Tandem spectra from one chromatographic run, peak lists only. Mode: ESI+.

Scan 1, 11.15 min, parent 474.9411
473.3564(12)
473.3342(11)
270.9802(12)
226.8971(6)
205.0466(7)
204.0589(6)
202.9690(5)
201.0092(5)
200.9507(10)
200.9346(7)
158.9650(5)
136.0084(7)
135.0005(100)
132.9837(7)

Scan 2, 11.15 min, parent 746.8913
709.4017(16)
678.5541(6)
415.2905(5)
414.2786(6)
413.2716(21)
413.2029(9)
406.9547(14)
362.9198(6)
336.9332(15)
336.8967(9)
311.1879(6)
294.9435(9)
294.2144(5)
275.0356(5)
271.9857(10)
270.9797(100)
269.9975(9)
268.9764(6)
268.9488(6)
226.9514(45)
200.9505(31)
184.0693(6)
158.9637(25)
135.0028(61)

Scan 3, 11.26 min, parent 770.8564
705.5756(4)
704.5487(2)
703.5617(3)
701.3646(1)
633.1680(1)
558.8638(1)
430.9118(6)
428.9447(1)
414.2793(1)
414.1501(1)
413.2610(2)
362.9244(13)
335.2093(2)
333.1984(3)
331.1936(1)
314.9912(1)
314.0295(1)
298.0244(2)
295.9441(2)
294.9390(4)
292.9615(1)
270.9772(3)
243.9410(2)
227.9433(2)
226.9515(100)
211.1260(1)
200.9527(1)
162.0516(1)
162.0270(2)
158.9648(11)

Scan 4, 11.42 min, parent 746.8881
474.9387(6)
414.2724(7)
413.2639(28)
406.9497(9)
404.9774(5)
375.2206(5)
360.1182(5)
338.9374(7)
336.9102(17)
324.8768(6)
301.1355(7)
272.9865(5)
270.9768(100)
268.9537(5)
227.9591(7)
226.9442(26)
202.9933(5)
200.9515(50)
172.9807(6)
158.9567(8)
135.0021(50)
134.9657(6)
132.9906(7)

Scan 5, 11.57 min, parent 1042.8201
838.5949(7)
837.6763(4)
770.8160(5)
702.8555(12)
634.8764(6)
567.8595(9)
566.8564(10)
498.9058(21)
498.8135(4)
468.2713(5)
437.1785(5)
431.9326(4)
430.9111(45)
428.8698(5)
425.1755(4)
363.8946(4)
362.9282(45)
362.8620(8)
362.8156(5)
299.0032(4)
294.9383(17)
270.9775(5)
226.9521(100)
158.9614(18)

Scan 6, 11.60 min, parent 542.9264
311.2834(5)
283.2348(5)
270.9762(21)
270.9293(7)
265.0970(5)
256.2553(6)
202.9944(5)
200.9500(19)
160.0268(5)
158.9681(7)
158.0102(8)
135.0014(100)

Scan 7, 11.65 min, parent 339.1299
298.0838(11)
297.0831(83)
282.2729(4)
280.0713(33)
279.0702(100)
278.9995(15)
264.0589(5)
259.0640(5)
166.1731(4)
165.1598(4)
135.0069(37)
111.0738(4)

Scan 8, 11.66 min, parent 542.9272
540.5258(7)
413.2739(5)
312.3016(7)
285.2983(5)
270.9765(11)
256.2712(12)
204.0406(5)
203.0666(7)
202.9963(13)
200.9510(29)
158.9657(9)
158.0339(5)
135.0021(100)
134.0211(8)

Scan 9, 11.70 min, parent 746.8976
709.3694(7)
706.9897(4)
677.5443(5)
578.2410(4)
463.2012(4)
413.4092(4)
413.2694(17)
407.9370(4)
406.9307(5)
404.9198(5)
338.9186(4)
336.9321(8)
336.8940(5)
313.0353(4)
309.9759(4)
294.9251(5)
272.9506(5)
270.9759(100)
270.9274(5)
226.9523(18)
200.9515(36)
200.9091(6)
178.9427(4)
158.9632(4)
137.0076(4)
135.0026(46)
132.9870(6)

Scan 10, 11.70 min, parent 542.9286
540.5299(5)
378.9573(5)
360.3412(5)
339.1213(6)
311.2936(10)
270.9748(23)
269.0036(6)
257.2675(6)
256.2592(6)
226.9539(6)
204.9821(7)
202.9960(6)
200.9463(17)
136.0102(5)
135.0015(100)
134.0180(6)
132.9845(6)

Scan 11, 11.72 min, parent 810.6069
808.5579(5)
753.5532(11)
753.4990(7)
752.5397(17)
752.4528(8)
751.5175(30)
630.5701(8)
629.5429(6)
629.4977(6)
628.5256(20)
628.4252(5)
627.5281(32)
627.3623(6)
605.5461(19)
605.4969(7)
474.9482(6)
470.9854(5)
430.9246(8)
422.2387(6)
421.2314(6)
406.9523(6)
334.9840(5)
270.9804(45)
270.8741(5)
268.9711(5)
265.2607(6)
226.9501(28)
226.9216(7)
200.9538(28)
184.0732(5)
164.9826(8)
164.9625(5)
158.9586(10)
147.9896(12)
146.9838(100)
135.0003(22)

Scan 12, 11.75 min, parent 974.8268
908.7897(8)
907.7704(5)
907.5780(3)
779.5670(4)
705.5894(4)
703.6029(4)
703.5480(6)
566.8978(12)
500.9469(5)
498.9053(17)
437.1842(5)
434.9448(3)
433.9039(4)
430.9066(37)
413.2683(5)
363.9364(3)
362.9262(60)
354.9395(4)
294.9440(18)
270.9854(10)
243.9449(4)
228.9586(5)
227.9510(3)
226.9508(100)
200.9596(5)
162.0497(5)
160.0240(6)
158.9634(22)
158.9323(5)
146.9857(4)

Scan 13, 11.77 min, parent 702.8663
431.9144(1)
366.9079(1)
364.9804(1)
363.9277(1)
362.9224(8)
362.7890(1)
337.2348(1)
336.2242(5)
336.1941(2)
335.2148(14)
333.1903(2)
321.2388(4)
321.1940(1)
319.2236(6)
294.9300(5)
294.8799(1)
228.9557(2)
227.9590(6)
227.9292(3)
226.9502(100)
226.8779(3)
184.0751(8)
162.0502(2)
158.9647(30)
135.0011(2)

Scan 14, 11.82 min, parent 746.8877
710.3946(6)
710.3560(6)
709.3868(6)
676.6279(7)
472.9190(6)
414.2431(5)
413.2616(30)
413.2053(6)
406.9485(6)
382.2228(6)
381.2330(6)
362.9293(7)
351.2274(5)
338.9525(7)
336.9169(20)
336.8728(6)
309.1624(6)
271.0142(9)
270.9767(100)
270.9177(11)
270.8931(5)
269.9961(6)
226.9478(29)
200.9517(51)
164.8961(6)
158.9628(18)
135.0056(45)

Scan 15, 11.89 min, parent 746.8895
710.4001(8)
709.3866(10)
542.9880(8)
474.9443(6)
472.8877(7)
431.2779(9)
413.2651(19)
413.2046(6)
406.9515(9)
404.9045(6)
362.9199(9)
355.1431(6)
352.9507(6)
339.0931(7)
336.9854(7)
336.9185(16)
335.9725(6)
294.9342(10)
271.9819(7)
270.9765(100)
270.9134(6)
243.9418(6)
226.9521(56)
204.0488(6)
202.9967(10)
200.9500(35)
176.0723(7)
160.0330(6)
158.9662(15)
155.9691(6)
135.0030(74)
120.9844(8)

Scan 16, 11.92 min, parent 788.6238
719.5495(2)
623.4802(2)
621.2223(2)
448.9118(2)
404.9222(2)
382.9248(3)
379.9096(2)
362.9214(4)
315.0083(4)
313.0414(2)
312.0401(3)
312.0011(2)
311.0002(3)
270.9737(5)
243.9466(2)
227.9552(3)
226.9482(25)
200.9601(2)
189.0618(2)
185.0769(10)
184.0720(100)
183.9988(2)
176.0636(2)
175.0373(2)
146.9880(2)
134.9993(7)

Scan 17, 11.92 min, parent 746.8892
709.3853(9)
472.8479(5)
466.2796(4)
414.2669(5)
413.2695(14)
413.2197(8)
410.9868(4)
408.9568(4)
404.8884(4)
373.7821(4)
336.9195(7)
301.1485(4)
298.0217(4)
271.9807(9)
270.9772(100)
269.9884(6)
267.1146(4)
256.9380(4)
226.9497(39)
202.9933(9)
200.9507(25)
158.9640(17)
134.9993(34)
134.0140(4)

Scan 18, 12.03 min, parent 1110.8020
839.2289(4)
838.8623(5)
812.6136(5)
811.6100(5)
810.6036(4)
771.8587(5)
770.8621(7)
770.7013(7)
702.8600(8)
702.7870(5)
636.0184(5)
634.8864(17)
566.8716(19)
566.7957(5)
540.8884(4)
499.9080(5)
498.9046(36)
479.8986(4)
432.9129(4)
431.9165(6)
430.9115(36)
430.8531(6)
413.2551(5)
404.9216(4)
370.9809(5)
363.9413(6)
362.9249(44)
362.8875(13)
294.9488(11)
227.9476(8)
226.9515(100)
158.9665(19)
149.0197(5)
135.0021(7)
107.9638(4)

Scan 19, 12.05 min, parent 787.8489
704.5483(2)
601.5310(2)
448.9138(2)
447.8954(2)
437.1559(2)
430.8889(2)
379.9031(5)
379.8563(2)
362.9111(3)
362.8938(3)
314.9978(4)
312.0305(4)
311.9326(3)
311.0137(2)
294.9320(2)
282.9753(2)
270.9832(6)
256.9112(2)
245.9895(2)
244.9795(4)
243.9451(7)
227.9536(2)
226.9536(41)
206.0109(2)
200.9560(2)
185.0761(10)
184.9479(2)
184.0725(100)
184.0279(5)
183.9982(2)
158.9664(9)
135.0040(5)
111.8714(2)

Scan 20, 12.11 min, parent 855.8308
853.6747(9)
498.8883(5)
488.8615(7)
448.9385(6)
448.8943(6)
447.8941(24)
447.8592(7)
430.9205(17)
430.8530(6)
379.9017(10)
379.8435(7)
378.9044(7)
362.9237(16)
336.9236(11)
314.9873(6)
311.9228(15)
294.9432(11)
270.9793(14)
270.9547(7)
244.9986(6)
244.9690(11)
243.9450(20)
242.9412(6)
242.9170(6)
236.9748(5)
227.9200(9)
226.9501(100)
216.9243(7)
200.9481(7)
175.0354(6)
158.9725(9)
158.9464(9)
158.9363(5)
146.9809(9)
140.0706(6)
135.0051(16)

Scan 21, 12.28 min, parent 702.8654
430.9119(5)
362.9202(11)
294.9365(3)
228.9552(2)
227.9559(3)
226.9511(100)
200.9495(2)
185.0714(1)
184.0728(28)
158.9642(29)

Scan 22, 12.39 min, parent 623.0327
623.0328(89)
558.0151(33)
541.0013(12)
540.0079(100)
478.9809(5)
477.9934(48)
477.9048(4)
475.9811(30)
457.9868(6)
457.9515(5)
455.9922(12)
455.9409(10)
416.9503(7)
415.9667(16)
413.9776(12)
413.9508(11)
411.9850(4)
395.9612(4)
393.9663(24)
371.9627(5)
353.9571(7)
351.9587(11)
333.9457(5)
331.9544(16)
329.9657(6)
309.9489(6)
292.9232(6)
291.9361(7)
290.9346(5)
289.9457(7)
289.9264(9)
287.9470(7)
269.9386(7)
247.9318(4)
243.9357(4)
204.9718(4)

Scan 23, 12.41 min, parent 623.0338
623.0331(80)
559.0246(3)
558.0135(24)
542.0201(5)
541.0088(12)
540.0062(100)
478.9747(4)
477.9923(41)
475.9998(22)
457.9767(7)
457.0016(5)
455.9862(19)
433.9893(4)
416.9715(4)
415.9742(18)
413.9760(19)
411.9885(4)
395.9675(5)
394.9659(4)
393.9747(19)
391.9730(5)
373.9560(6)
354.9483(3)
353.9541(7)
352.9390(6)
351.9593(7)
336.9549(4)
333.9442(5)
331.9524(11)
311.9502(3)
290.9041(3)
289.9497(12)
287.9474(7)
269.9308(6)
247.9380(4)
184.0687(4)

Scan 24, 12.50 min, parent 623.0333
623.0323(97)
559.0225(5)
558.0176(32)
541.0086(15)
540.0029(100)
539.9076(7)
478.9812(4)
477.9877(43)
475.9918(25)
457.9804(7)
455.9889(17)
415.9741(14)
413.9749(12)
411.9756(4)
395.9666(5)
393.9685(18)
373.9640(6)
371.9554(4)
354.9435(4)
353.9510(5)
352.9510(4)
351.9625(12)
333.9417(5)
331.9512(14)
329.9630(4)
311.9458(5)
309.9521(5)
291.9379(5)
290.9276(6)
289.9430(7)
287.9475(7)
269.9365(5)
247.9300(4)

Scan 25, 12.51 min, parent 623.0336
623.0322(98)
602.0237(3)
559.0125(4)
558.0170(32)
541.0043(14)
540.0060(100)
478.9665(5)
477.9872(40)
475.9898(25)
457.9630(4)
455.9855(19)
415.9742(17)
413.9777(15)
395.9671(4)
393.9694(18)
373.9618(5)
354.9353(3)
352.9358(4)
351.9600(10)
333.9484(4)
331.9535(15)
329.9573(6)
311.9507(4)
291.9345(5)
290.9283(4)
289.9412(8)
287.9427(4)
269.9367(3)
248.9767(4)
245.9369(4)
125.9948(7)

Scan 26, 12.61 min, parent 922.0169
922.0142(100)
606.9662(5)
414.2746(6)
301.1442(6)
135.9031(6)

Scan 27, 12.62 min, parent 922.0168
922.0163(100)
789.9681(8)
622.0314(9)
565.9534(8)
418.8612(6)
345.9238(6)
286.9768(7)
104.1143(7)

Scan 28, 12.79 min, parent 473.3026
415.2567(5)
414.2686(31)
414.1924(6)
413.2679(100)
399.9054(5)
339.2123(6)
321.0655(6)
302.1354(14)
301.1407(45)
244.9479(6)
240.9959(11)
189.0109(21)
177.9505(5)
150.9031(9)

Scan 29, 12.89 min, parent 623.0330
623.0327(86)
559.0197(4)
558.0194(33)
541.0056(14)
540.0057(100)
478.9911(5)
477.9905(43)
475.9939(28)
457.9868(7)
455.9865(22)
416.9611(4)
415.9700(15)
413.9751(18)
411.9779(3)
395.9641(5)
393.9736(23)
391.9708(4)
373.9664(5)
353.9491(5)
352.9442(4)
351.9584(10)
349.9659(4)
333.9504(3)
331.9568(10)
329.9563(3)
311.9493(4)
292.9250(4)
290.9286(6)
289.9452(6)
287.9459(5)
274.9341(3)
269.9313(4)
125.9915(5)

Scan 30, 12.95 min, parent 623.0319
623.0308(87)
559.0256(4)
558.0189(31)
541.0089(13)
540.0049(100)
493.9987(3)
478.9901(5)
477.9895(39)
476.9874(3)
475.9948(26)
457.9821(8)
455.9850(23)
415.9699(16)
413.9730(19)
395.9631(4)
393.9705(24)
373.9614(5)
354.9413(4)
353.9540(5)
352.9420(4)
351.9603(8)
349.9632(4)
333.9485(5)
331.9535(12)
329.9563(4)
309.9515(4)
291.9388(6)
290.9292(5)
289.9454(10)
287.9492(5)
274.9331(3)
269.9390(5)
204.9771(6)
168.0030(4)
125.9922(4)

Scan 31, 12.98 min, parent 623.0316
623.0331(96)
559.0156(4)
558.0170(33)
541.0057(11)
540.0061(100)
478.9911(5)
477.9877(41)
475.9921(25)
457.9852(6)
455.9848(20)
416.9603(4)
415.9746(14)
413.9745(12)
393.9691(23)
373.9583(4)
353.9502(6)
351.9582(9)
333.9473(4)
331.9546(11)
291.9385(4)
290.9215(3)
289.9371(5)
287.9511(5)
247.9315(4)

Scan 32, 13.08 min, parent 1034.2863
643.9951(2)
621.9847(1)
454.2969(2)
415.2680(6)
414.2671(31)
414.1380(1)
413.2637(100)
413.1353(1)
413.0948(1)
319.1513(1)
302.1438(4)
301.1362(13)
189.0194(2)
135.0028(2)

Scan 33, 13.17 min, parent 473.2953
414.2700(37)
414.1572(6)
413.2606(100)
413.1461(5)
353.1092(11)
301.1424(55)
301.0853(11)
288.9516(7)
245.9823(5)
190.0082(6)
189.0121(22)
187.0628(5)

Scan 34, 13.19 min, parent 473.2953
415.2723(5)
414.2723(20)
414.2088(7)
413.2667(100)
413.1688(7)
371.1426(8)
302.1554(11)
301.1377(38)
241.0005(6)
201.0266(5)
197.0149(7)
189.0161(15)
188.9431(6)
132.9706(5)

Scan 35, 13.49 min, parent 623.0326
623.0320(97)
558.0179(33)
541.0085(9)
540.0062(100)
478.9754(5)
477.9880(40)
475.9934(23)
457.9813(7)
455.9883(21)
416.9599(4)
415.9701(16)
413.9701(12)
395.9640(4)
393.9694(23)
373.9669(4)
353.9578(5)
352.9474(4)
351.9602(9)
349.9629(4)
331.9518(11)
329.9543(4)
311.9462(3)
291.9379(5)
290.9243(5)
289.9417(7)
287.9451(5)
269.9358(4)
247.9274(3)
204.9725(4)
125.9893(4)

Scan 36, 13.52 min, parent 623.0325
623.0330(89)
559.0182(5)
558.0182(33)
541.0101(11)
540.0065(100)
494.0035(3)
478.9854(5)
477.9890(41)
475.9937(25)
457.9791(6)
455.9872(24)
416.9624(3)
415.9721(13)
413.9778(14)
395.9670(5)
393.9723(22)
373.9647(4)
353.9556(6)
352.9406(3)
351.9608(9)
349.9600(4)
333.9518(3)
331.9532(13)
329.9585(5)
309.9500(3)
291.9412(4)
290.9296(5)
289.9382(5)
287.9490(5)
269.9370(4)
247.9349(4)
245.9369(3)
204.9721(4)
125.9906(5)

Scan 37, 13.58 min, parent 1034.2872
644.0257(2)
454.2946(2)
416.2849(1)
415.2611(4)
414.2703(25)
414.1694(2)
413.2624(100)
302.1331(3)
301.1404(10)
189.0208(2)

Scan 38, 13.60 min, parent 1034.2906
644.0133(3)
455.2848(1)
454.2896(2)
454.2438(1)
426.8206(1)
415.9817(1)
415.2699(5)
415.1992(1)
414.2676(28)
413.3462(1)
413.2645(100)
413.1241(1)
413.0902(1)
359.0386(1)
302.1454(2)
301.1423(13)
301.0850(3)
189.0151(3)
127.0439(1)

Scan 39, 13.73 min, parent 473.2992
415.2745(5)
414.2580(43)
414.1957(9)
413.2616(100)
373.3063(6)
357.2355(7)
353.1389(13)
337.2115(7)
301.1424(32)
240.9937(8)
240.9140(5)
189.0131(21)
188.9936(6)
171.0107(13)

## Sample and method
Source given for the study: animalia
Acquired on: maXis
Preparation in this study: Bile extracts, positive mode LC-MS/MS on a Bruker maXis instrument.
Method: positive mode LC-MS/MS, maXis
Material: bile
Dataset: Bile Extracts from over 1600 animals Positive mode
